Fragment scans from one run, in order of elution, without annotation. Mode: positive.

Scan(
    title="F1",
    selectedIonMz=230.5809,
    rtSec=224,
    peaks={56.969: 3, 77.040: 8, 95.052: 13, 100.994: 2, 105.037: 100, 106.041: 13, 117.006: 2, 119.005: 4, 137.016: 3, 149.065: 47, 150.069: 5, 160.996: 12, 163.035: 6, 179.009: 29, 181.045: 4, 197.020: 67, 198.022: 5, 215.031: 85, 216.034: 12, 217.035: 3}
)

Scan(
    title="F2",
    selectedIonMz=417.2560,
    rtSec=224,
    peaks={89.060: 14, 105.036: 26, 124.083: 3, 133.092: 27, 134.094: 3, 144.084: 4, 149.021: 4, 149.065: 100, 150.069: 7, 167.077: 12, 177.119: 12, 181.059: 8, 197.021: 6, 211.074: 3, 211.105: 13, 215.031: 4, 221.125: 3, 229.082: 11, 233.086: 16, 247.094: 22, 285.074: 4, 287.160: 3}
)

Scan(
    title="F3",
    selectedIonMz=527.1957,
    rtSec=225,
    peaks={140.051: 3, 153.059: 8, 154.069: 3, 155.074: 4, 181.057: 100, 182.060: 10, 185.088: 22, 186.088: 3, 199.068: 5, 233.089: 2, 247.095: 3, 319.166: 3, 325.107: 8, 343.123: 2, 525.204: 2}
)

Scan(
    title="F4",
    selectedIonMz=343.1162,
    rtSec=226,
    peaks={77.042: 8, 105.036: 100, 105.076: 6, 106.041: 11, 125.068: 6, 133.069: 5, 140.051: 11, 149.063: 13, 149.098: 5, 150.990: 5, 163.081: 92, 164.079: 6, 165.087: 6, 181.057: 50, 197.022: 12, 215.030: 5, 239.014: 8, 283.036: 13, 285.075: 6}
)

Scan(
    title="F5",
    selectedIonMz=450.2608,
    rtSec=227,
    peaks={89.062: 7, 105.037: 3, 133.090: 8, 144.083: 4, 166.096: 4, 177.118: 5, 181.054: 2, 215.033: 2, 218.103: 3, 227.112: 3, 233.087: 7, 247.098: 3, 249.125: 2, 251.092: 3, 277.105: 3, 321.136: 3, 425.235: 3, 433.280: 2, 447.251: 36, 447.754: 19, 448.254: 7, 450.261: 100}
)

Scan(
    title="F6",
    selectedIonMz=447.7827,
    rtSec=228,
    peaks={89.063: 52, 105.038: 19, 133.090: 65, 134.094: 10, 144.081: 19, 149.066: 40, 166.096: 10, 177.121: 36, 181.055: 16, 207.059: 9, 233.087: 72, 234.089: 100, 235.093: 69, 236.096: 9, 240.120: 11, 251.089: 12, 277.105: 23, 279.110: 9, 301.115: 9, 425.239: 10, 425.744: 11, 445.255: 12}
)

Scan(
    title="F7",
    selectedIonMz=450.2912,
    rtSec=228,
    peaks={73.030: 9, 80.056: 11, 89.063: 98, 102.071: 15, 105.034: 16, 109.069: 10, 124.086: 27, 133.090: 100, 134.094: 15, 144.083: 19, 149.064: 13, 155.102: 9, 177.119: 33, 207.065: 9, 215.029: 11, 233.086: 40, 237.120: 17, 267.069: 9, 435.241: 10, 447.252: 89, 447.753: 55, 448.251: 19}
)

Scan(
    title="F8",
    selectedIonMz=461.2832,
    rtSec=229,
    peaks={73.032: 7, 87.047: 5, 89.063: 56, 102.069: 9, 124.087: 7, 133.091: 100, 134.095: 8, 144.080: 17, 155.107: 7, 156.017: 6, 166.097: 8, 167.113: 5, 177.119: 38, 178.123: 6, 221.145: 7, 233.089: 19, 247.095: 5, 251.130: 7, 251.172: 28, 252.174: 6, 279.100: 8, 459.260: 6}
)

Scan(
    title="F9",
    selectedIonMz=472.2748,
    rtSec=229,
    peaks={89.062: 5, 133.091: 6, 144.085: 2, 166.096: 1, 177.118: 4, 188.112: 1, 218.106: 1, 221.146: 2, 233.087: 6, 251.090: 2, 261.121: 4, 262.125: 1, 263.135: 2, 265.153: 3, 267.130: 1, 447.251: 3, 447.756: 2, 469.264: 21, 469.767: 13, 470.269: 5, 470.769: 1, 472.275: 100}
)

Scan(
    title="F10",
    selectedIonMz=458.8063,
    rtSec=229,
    peaks={58.044: 12, 87.047: 14, 89.063: 72, 102.070: 20, 124.086: 20, 133.091: 100, 144.080: 11, 146.099: 10, 155.108: 11, 166.093: 7, 177.119: 47, 221.147: 14, 233.086: 43, 234.092: 8, 247.092: 8, 249.164: 8, 251.134: 12, 251.171: 16, 263.092: 7, 375.213: 8, 457.170: 8, 457.247: 18}
)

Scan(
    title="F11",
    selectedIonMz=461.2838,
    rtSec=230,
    peaks={73.028: 7, 80.056: 14, 87.047: 6, 89.062: 73, 102.072: 15, 105.034: 6, 124.087: 13, 133.091: 100, 134.096: 8, 144.082: 23, 146.097: 6, 149.066: 8, 177.120: 40, 181.054: 6, 221.147: 14, 233.086: 28, 234.091: 11, 249.160: 9, 251.137: 10, 251.171: 9, 271.092: 6, 289.107: 6}
)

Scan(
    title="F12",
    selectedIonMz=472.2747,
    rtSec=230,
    peaks={89.061: 7, 133.091: 9, 144.082: 4, 166.098: 3, 177.119: 6, 181.057: 2, 196.094: 2, 218.107: 3, 233.089: 9, 240.123: 3, 251.092: 2, 261.119: 10, 262.126: 2, 263.134: 3, 265.156: 2, 277.102: 2, 447.253: 5, 469.266: 24, 469.768: 19, 470.264: 3, 470.764: 2, 472.274: 100}
)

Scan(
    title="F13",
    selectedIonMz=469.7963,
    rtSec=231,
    peaks={73.031: 8, 87.045: 14, 89.062: 74, 102.073: 11, 124.085: 21, 131.074: 14, 133.091: 100, 134.095: 12, 144.081: 27, 146.103: 14, 175.107: 8, 177.120: 34, 196.089: 9, 207.063: 8, 221.146: 12, 233.084: 29, 251.091: 15, 261.118: 52, 262.137: 14, 449.271: 13, 467.275: 59, 468.278: 17}
)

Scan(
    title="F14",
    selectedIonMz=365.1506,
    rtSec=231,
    peaks={105.037: 8, 135.085: 8, 139.083: 8, 149.063: 18, 149.103: 8, 197.019: 15, 215.031: 10, 249.156: 8, 251.134: 70, 263.100: 7, 275.139: 8, 291.167: 14, 293.146: 8, 347.153: 7, 347.194: 7, 349.213: 49, 363.195: 28, 365.152: 100}
)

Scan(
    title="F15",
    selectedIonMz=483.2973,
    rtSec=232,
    peaks={80.055: 6, 87.047: 8, 89.062: 73, 102.070: 14, 111.079: 8, 124.086: 10, 131.077: 9, 133.068: 4, 133.091: 100, 134.098: 10, 144.082: 19, 153.090: 4, 155.104: 8, 166.097: 20, 175.108: 5, 177.119: 54, 178.124: 4, 188.108: 6, 221.149: 16, 233.087: 6, 463.270: 4, 481.263: 19}
)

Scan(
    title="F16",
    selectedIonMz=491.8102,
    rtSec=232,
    peaks={89.062: 35, 131.075: 10, 133.091: 100, 134.095: 10, 144.083: 33, 166.095: 17, 177.119: 57, 188.113: 9, 196.092: 8, 215.031: 9, 218.109: 10, 221.144: 9, 233.084: 10, 240.122: 12, 251.089: 7, 262.133: 10, 277.108: 12, 279.138: 8, 301.109: 19, 319.122: 9, 469.267: 11, 489.265: 10}
)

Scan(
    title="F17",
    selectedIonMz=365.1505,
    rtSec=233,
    peaks={119.091: 11, 137.063: 9, 149.067: 17, 251.136: 76, 293.150: 15, 309.179: 9, 347.195: 16, 348.193: 11, 349.213: 38, 363.195: 32, 365.153: 100}
)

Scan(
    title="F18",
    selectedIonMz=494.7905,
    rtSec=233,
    peaks={89.062: 7, 133.090: 11, 144.085: 4, 166.095: 4, 177.122: 5, 188.110: 2, 215.032: 2, 221.150: 2, 233.084: 3, 251.097: 1, 261.113: 2, 267.063: 2, 283.100: 3, 285.078: 3, 301.108: 5, 303.041: 2, 319.120: 2, 491.277: 2, 491.782: 14, 492.280: 9, 493.284: 6, 494.791: 100}
)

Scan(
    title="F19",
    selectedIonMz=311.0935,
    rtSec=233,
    peaks={92.051: 14, 93.056: 2, 105.037: 5, 108.048: 36, 109.050: 2, 110.063: 3, 125.062: 3, 127.054: 3, 141.057: 5, 149.064: 11, 154.067: 11, 155.073: 9, 156.017: 32, 156.083: 100, 157.021: 3, 157.085: 5, 173.064: 9, 211.083: 5, 218.033: 8, 230.089: 4, 245.113: 9, 311.093: 17}
)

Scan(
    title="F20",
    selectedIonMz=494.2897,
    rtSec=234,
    peaks={80.056: 7, 89.063: 27, 90.066: 4, 102.070: 15, 111.075: 2, 124.084: 8, 133.091: 32, 144.082: 5, 146.104: 2, 155.104: 3, 177.118: 12, 221.145: 3, 233.085: 5, 240.122: 3, 267.063: 3, 277.117: 3, 285.074: 3, 491.278: 22, 491.781: 19, 492.283: 7, 492.785: 2, 494.289: 100}
)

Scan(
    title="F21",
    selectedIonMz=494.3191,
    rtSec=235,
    peaks={80.058: 26, 87.047: 17, 89.063: 68, 102.071: 38, 111.075: 17, 124.083: 23, 133.091: 100, 134.097: 9, 146.100: 21, 177.120: 32, 179.117: 8, 218.109: 8, 221.142: 8, 233.088: 13, 267.063: 12, 277.121: 12, 285.075: 12, 311.095: 8, 437.228: 9, 491.277: 52, 491.782: 31, 492.288: 18}
)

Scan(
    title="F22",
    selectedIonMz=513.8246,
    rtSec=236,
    peaks={80.056: 10, 89.063: 36, 102.070: 14, 127.040: 10, 133.091: 100, 134.093: 10, 135.122: 13, 144.083: 25, 149.069: 11, 155.107: 14, 177.119: 65, 188.110: 13, 193.170: 13, 211.174: 25, 221.149: 16, 233.083: 15, 277.113: 15, 303.132: 24, 305.147: 68, 306.156: 14, 307.161: 11, 491.279: 16}
)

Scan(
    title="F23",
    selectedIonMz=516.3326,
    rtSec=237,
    peaks={80.056: 16, 87.045: 12, 89.062: 63, 102.071: 21, 109.104: 6, 124.085: 18, 133.091: 100, 134.094: 11, 135.120: 9, 144.081: 14, 146.100: 7, 177.119: 32, 193.166: 14, 211.177: 12, 221.148: 10, 277.109: 8, 303.135: 7, 305.148: 77, 306.150: 15, 513.290: 38, 513.795: 31, 514.296: 12}
)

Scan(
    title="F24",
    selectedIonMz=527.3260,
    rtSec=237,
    peaks={73.031: 6, 87.046: 6, 89.062: 67, 102.070: 20, 124.087: 14, 131.076: 8, 133.090: 100, 134.095: 11, 144.082: 19, 146.097: 7, 155.107: 11, 166.097: 22, 175.102: 6, 177.120: 50, 178.123: 10, 181.058: 7, 188.114: 7, 221.147: 23, 283.187: 7, 287.160: 6, 321.176: 7, 525.286: 10}
)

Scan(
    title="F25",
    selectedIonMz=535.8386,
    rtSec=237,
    peaks={89.063: 53, 131.073: 8, 133.090: 100, 134.093: 7, 144.082: 70, 166.098: 38, 177.120: 55, 188.111: 24, 199.103: 8, 221.150: 17, 233.079: 8, 251.089: 8, 265.173: 7, 277.110: 17, 285.077: 7, 325.138: 8, 337.117: 8, 349.197: 7, 513.298: 11, 533.265: 9, 533.300: 10, 534.286: 9}
)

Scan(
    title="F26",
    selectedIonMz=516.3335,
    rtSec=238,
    peaks={58.045: 17, 87.047: 20, 89.063: 64, 102.072: 24, 124.083: 26, 133.091: 100, 135.120: 17, 144.082: 13, 149.066: 13, 155.106: 14, 175.153: 11, 177.118: 32, 193.162: 14, 211.177: 19, 233.089: 15, 277.108: 19, 305.149: 78, 306.151: 23, 307.165: 14, 316.129: 30, 513.297: 24, 513.800: 21}
)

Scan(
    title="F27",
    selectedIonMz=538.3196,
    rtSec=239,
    peaks={89.063: 7, 102.073: 4, 124.084: 2, 133.091: 19, 144.082: 3, 146.098: 1, 153.102: 1, 155.107: 1, 166.098: 2, 177.119: 7, 233.077: 2, 277.111: 4, 325.140: 3, 326.143: 1, 333.079: 1, 337.117: 6, 337.174: 1, 338.124: 2, 535.307: 11, 535.807: 7, 536.312: 5, 538.318: 100}
)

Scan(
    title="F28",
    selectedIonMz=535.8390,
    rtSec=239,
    peaks={80.057: 10, 87.046: 8, 89.062: 66, 102.071: 33, 117.095: 7, 124.086: 21, 133.092: 100, 134.091: 7, 144.081: 19, 146.099: 12, 155.104: 15, 166.097: 14, 177.120: 63, 221.148: 9, 233.085: 12, 277.108: 15, 325.137: 30, 325.178: 9, 337.121: 26, 347.186: 7, 513.294: 6, 533.312: 15}
)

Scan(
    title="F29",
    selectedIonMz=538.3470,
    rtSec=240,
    peaks={73.031: 9, 80.056: 16, 87.047: 11, 89.062: 68, 102.070: 34, 111.077: 6, 124.081: 18, 133.091: 100, 134.094: 7, 146.100: 8, 155.106: 17, 166.098: 11, 177.120: 33, 181.055: 7, 233.082: 7, 259.100: 9, 277.113: 10, 325.137: 12, 337.116: 22, 535.312: 37, 535.813: 20, 536.312: 22}
)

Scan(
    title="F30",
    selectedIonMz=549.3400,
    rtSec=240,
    peaks={89.062: 18, 102.071: 3, 124.085: 5, 131.073: 2, 133.091: 27, 134.094: 2, 144.083: 6, 166.099: 3, 177.119: 14, 221.147: 5, 233.088: 17, 285.077: 2, 337.119: 100, 338.123: 20, 339.120: 3, 365.148: 3, 547.289: 3}
)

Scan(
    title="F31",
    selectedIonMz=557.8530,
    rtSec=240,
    peaks={89.063: 42, 124.085: 9, 133.091: 100, 134.095: 7, 144.082: 29, 146.096: 5, 166.097: 15, 177.117: 42, 188.113: 12, 210.129: 7, 221.150: 15, 233.091: 7, 251.090: 5, 259.097: 9, 277.108: 28, 283.186: 5, 347.189: 5, 349.185: 7, 433.175: 6, 555.216: 10, 555.261: 6, 556.308: 6}
)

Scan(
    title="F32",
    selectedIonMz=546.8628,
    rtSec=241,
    peaks={89.062: 10, 102.069: 3, 124.088: 3, 133.091: 18, 144.085: 3, 177.119: 5, 221.146: 3, 233.089: 11, 234.096: 3, 335.201: 2, 337.119: 100, 338.122: 18, 545.306: 6}
)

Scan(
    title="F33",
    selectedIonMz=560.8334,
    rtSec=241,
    peaks={73.029: 2, 80.057: 3, 89.063: 20, 102.070: 8, 124.085: 12, 133.091: 40, 134.094: 4, 144.082: 5, 146.099: 3, 155.104: 4, 166.098: 6, 177.121: 18, 188.112: 3, 249.154: 3, 277.113: 2, 319.132: 2, 337.119: 11, 349.175: 3, 557.327: 5, 557.823: 11, 558.330: 3, 560.833: 100}
)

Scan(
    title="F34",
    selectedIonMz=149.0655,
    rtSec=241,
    peaks={77.040: 17, 95.052: 26, 105.038: 100, 106.050: 5, 149.064: 18}
)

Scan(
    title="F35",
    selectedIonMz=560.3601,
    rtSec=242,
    peaks={80.056: 12, 87.046: 7, 89.063: 45, 102.070: 24, 124.085: 26, 133.091: 100, 144.082: 7, 146.101: 10, 155.106: 8, 166.095: 7, 177.121: 25, 221.147: 9, 233.084: 5, 277.116: 9, 319.132: 5, 337.119: 22, 347.160: 5, 349.175: 8, 351.194: 7, 557.322: 31, 557.825: 14, 558.321: 10}
)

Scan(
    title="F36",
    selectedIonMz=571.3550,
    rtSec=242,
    peaks={89.063: 46, 102.071: 6, 133.091: 100, 134.095: 12, 144.082: 24, 146.100: 11, 155.106: 6, 166.097: 10, 177.119: 35, 178.124: 6, 188.110: 6, 210.129: 6, 221.146: 12, 233.087: 10, 261.121: 8, 283.187: 6, 285.075: 6, 337.118: 22, 365.151: 36, 568.320: 10, 569.304: 6, 569.348: 8}
)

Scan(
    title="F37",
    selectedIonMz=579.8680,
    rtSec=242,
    peaks={89.063: 56, 102.072: 7, 131.075: 12, 133.091: 100, 144.082: 54, 146.101: 8, 149.064: 10, 155.104: 6, 166.097: 29, 177.120: 65, 178.124: 7, 188.116: 12, 210.123: 8, 221.151: 27, 267.172: 13, 269.055: 10, 337.118: 24, 338.116: 7, 347.184: 6, 371.127: 12, 525.306: 7, 578.323: 7}
)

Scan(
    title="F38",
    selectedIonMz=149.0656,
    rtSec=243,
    peaks={77.041: 14, 95.053: 30, 96.056: 4, 105.038: 100, 106.047: 6, 149.067: 18}
)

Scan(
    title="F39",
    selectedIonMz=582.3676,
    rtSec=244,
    peaks={73.030: 8, 80.057: 9, 89.063: 63, 102.072: 21, 111.074: 7, 117.098: 7, 124.084: 25, 131.075: 6, 133.091: 100, 134.096: 9, 144.081: 14, 146.101: 8, 155.104: 13, 177.121: 33, 221.148: 14, 259.098: 6, 267.165: 13, 269.051: 15, 337.120: 24, 579.338: 36, 579.838: 24, 580.347: 10}
)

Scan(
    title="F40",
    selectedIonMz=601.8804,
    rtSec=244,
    peaks={89.063: 63, 124.085: 10, 133.090: 100, 134.093: 13, 144.083: 55, 155.104: 10, 166.097: 51, 177.119: 81, 178.126: 17, 181.056: 9, 188.111: 25, 210.124: 11, 221.148: 30, 239.157: 8, 289.114: 11, 309.202: 9, 337.117: 27, 365.149: 24, 366.156: 11, 389.212: 10, 407.070: 16, 409.074: 14}
)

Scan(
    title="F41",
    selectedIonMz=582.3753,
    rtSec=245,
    peaks={80.056: 10, 89.063: 52, 102.070: 22, 111.076: 10, 124.085: 38, 133.091: 100, 144.080: 17, 149.067: 11, 155.097: 10, 166.098: 7, 168.120: 9, 177.120: 44, 209.090: 9, 267.168: 25, 269.052: 22, 337.124: 36, 338.125: 9, 373.146: 7, 579.268: 9, 579.335: 39, 579.842: 22, 580.337: 16}
)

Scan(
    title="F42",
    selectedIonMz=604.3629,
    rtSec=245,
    peaks={87.046: 2, 89.062: 9, 102.071: 5, 124.086: 4, 131.060: 1, 133.090: 18, 144.083: 6, 146.100: 2, 155.108: 2, 166.097: 2, 177.120: 8, 221.150: 2, 289.157: 2, 291.169: 2, 337.121: 2, 365.152: 4, 391.190: 2, 409.070: 1, 601.353: 8, 601.855: 6, 602.353: 2, 604.359: 100}
)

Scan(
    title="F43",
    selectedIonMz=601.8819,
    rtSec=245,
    peaks={73.031: 14, 87.046: 8, 89.063: 56, 102.072: 26, 113.059: 7, 124.086: 21, 131.075: 17, 133.091: 100, 144.083: 33, 146.100: 10, 166.099: 15, 175.103: 9, 177.120: 48, 178.123: 6, 188.111: 7, 199.134: 10, 221.149: 14, 285.130: 6, 337.121: 6, 365.152: 18, 391.192: 6, 407.074: 13}
)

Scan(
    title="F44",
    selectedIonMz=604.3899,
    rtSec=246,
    peaks={80.058: 14, 87.046: 11, 89.063: 64, 90.066: 8, 102.071: 19, 124.086: 21, 133.091: 100, 144.084: 17, 146.101: 12, 155.106: 19, 166.098: 19, 177.121: 37, 188.112: 7, 221.148: 12, 293.184: 7, 331.191: 6, 337.120: 22, 338.120: 6, 365.152: 29, 601.353: 25, 601.858: 24, 602.363: 6}
)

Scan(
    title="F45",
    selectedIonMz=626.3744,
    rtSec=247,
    peaks={89.062: 6, 133.092: 9, 144.083: 7, 166.097: 2, 177.120: 4, 188.112: 3, 337.116: 4, 416.990: 1, 479.013: 3, 540.025: 3, 541.033: 7, 542.035: 2, 559.034: 3, 622.060: 2, 623.058: 71, 623.359: 8, 623.867: 5, 624.059: 16, 624.362: 3, 626.375: 100}
)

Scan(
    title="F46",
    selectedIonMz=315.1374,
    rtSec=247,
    peaks={105.037: 27, 106.040: 3, 149.066: 100, 150.069: 10}
)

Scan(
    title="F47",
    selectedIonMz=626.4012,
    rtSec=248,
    peaks={89.062: 9, 102.071: 5, 124.084: 6, 133.091: 20, 144.083: 5, 166.099: 3, 177.120: 7, 337.117: 4, 365.158: 2, 478.003: 3, 479.012: 5, 540.032: 2, 541.031: 11, 559.041: 5, 622.050: 3, 623.057: 100, 623.363: 7, 623.864: 5, 624.059: 27, 624.364: 2}
)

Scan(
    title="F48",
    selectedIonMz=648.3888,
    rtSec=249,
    peaks={89.063: 3, 133.091: 14, 134.096: 2, 144.082: 7, 149.068: 4, 166.098: 4, 177.120: 7, 188.109: 2, 210.125: 3, 331.167: 2, 335.157: 2, 335.197: 2, 337.120: 100, 338.124: 17, 365.151: 3, 645.383: 5, 645.886: 5, 648.389: 86}
)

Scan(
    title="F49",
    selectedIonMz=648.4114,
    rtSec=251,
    peaks={89.064: 2, 133.091: 10, 144.083: 4, 149.067: 4, 166.099: 2, 177.119: 4, 335.201: 3, 337.118: 100, 338.124: 15, 645.370: 3, 645.879: 2}
)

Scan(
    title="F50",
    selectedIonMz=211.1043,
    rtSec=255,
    peaks={77.042: 6, 95.051: 14, 105.037: 100, 106.041: 7, 149.065: 37, 150.067: 7, 185.093: 3}
)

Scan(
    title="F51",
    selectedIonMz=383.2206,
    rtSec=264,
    peaks={99.046: 5, 117.073: 12, 127.080: 5, 129.076: 5, 131.088: 8, 135.048: 8, 151.085: 4, 175.086: 7, 227.137: 6, 241.131: 19, 242.139: 5, 259.142: 100, 260.144: 18, 277.155: 20, 278.159: 6, 285.078: 4, 303.175: 5, 321.184: 9, 322.184: 5, 381.207: 5, 381.237: 5, 383.219: 6}
)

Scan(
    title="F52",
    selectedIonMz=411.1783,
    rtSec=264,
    peaks={91.056: 9, 107.091: 18, 121.070: 7, 131.089: 34, 143.089: 6, 149.064: 7, 149.102: 54, 150.104: 9, 209.119: 6, 231.107: 31, 257.058: 6, 291.129: 50, 292.138: 9, 349.184: 5, 349.213: 5, 351.153: 100, 352.155: 21, 393.218: 6, 408.219: 8, 409.219: 13, 409.271: 17, 411.177: 81}
)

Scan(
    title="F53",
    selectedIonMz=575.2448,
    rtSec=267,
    peaks={261.119: 32, 262.123: 4, 335.195: 4, 337.117: 100, 338.121: 20, 365.151: 13, 366.154: 6}
)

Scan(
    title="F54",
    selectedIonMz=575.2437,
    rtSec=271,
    peaks={261.120: 41, 262.121: 7, 335.194: 2, 337.117: 100, 338.121: 21, 365.145: 3}
)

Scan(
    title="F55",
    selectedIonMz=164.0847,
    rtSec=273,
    peaks={77.040: 17, 95.052: 34, 105.038: 100, 106.041: 9}
)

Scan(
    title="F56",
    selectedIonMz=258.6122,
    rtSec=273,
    peaks={95.052: 5, 105.037: 100, 106.039: 13, 160.997: 7, 163.081: 24, 164.084: 9, 179.006: 9, 197.018: 17, 215.031: 33, 229.053: 6}
)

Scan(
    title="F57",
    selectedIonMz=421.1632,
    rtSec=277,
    peaks={83.088: 14, 97.104: 25, 107.089: 9, 111.084: 22, 125.099: 48, 135.087: 9, 139.079: 12, 153.099: 9, 157.091: 35, 171.108: 26, 175.103: 20, 189.119: 46, 213.119: 100, 214.123: 10, 227.136: 92, 228.139: 14, 231.131: 45, 245.147: 52, 383.220: 15, 401.231: 34, 419.255: 17, 421.159: 11}
)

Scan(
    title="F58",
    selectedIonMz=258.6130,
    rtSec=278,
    peaks={95.051: 6, 105.037: 94, 106.043: 10, 123.046: 5, 131.006: 7, 160.998: 14, 163.081: 47, 164.085: 5, 179.010: 33, 189.036: 4, 191.062: 4, 193.026: 4, 197.021: 56, 198.020: 4, 215.031: 100, 216.033: 7, 233.043: 5}
)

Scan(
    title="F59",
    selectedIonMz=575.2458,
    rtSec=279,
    peaks={261.119: 52, 262.122: 5, 335.195: 5, 337.116: 100, 337.172: 3, 338.120: 20, 339.125: 3, 365.148: 4}
)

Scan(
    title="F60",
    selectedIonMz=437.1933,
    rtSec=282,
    peaks={117.073: 29, 133.105: 22, 139.078: 9, 142.084: 7, 149.065: 6, 175.117: 13, 213.121: 10, 227.139: 12, 235.105: 6, 235.141: 8, 257.123: 10, 317.145: 24, 318.147: 7, 377.169: 85, 378.170: 24, 379.169: 6, 401.237: 7, 417.276: 7, 434.278: 8, 435.251: 66, 435.285: 80, 437.195: 100}
)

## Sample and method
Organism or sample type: Homo sapiens
Instrument: maXis
Preparation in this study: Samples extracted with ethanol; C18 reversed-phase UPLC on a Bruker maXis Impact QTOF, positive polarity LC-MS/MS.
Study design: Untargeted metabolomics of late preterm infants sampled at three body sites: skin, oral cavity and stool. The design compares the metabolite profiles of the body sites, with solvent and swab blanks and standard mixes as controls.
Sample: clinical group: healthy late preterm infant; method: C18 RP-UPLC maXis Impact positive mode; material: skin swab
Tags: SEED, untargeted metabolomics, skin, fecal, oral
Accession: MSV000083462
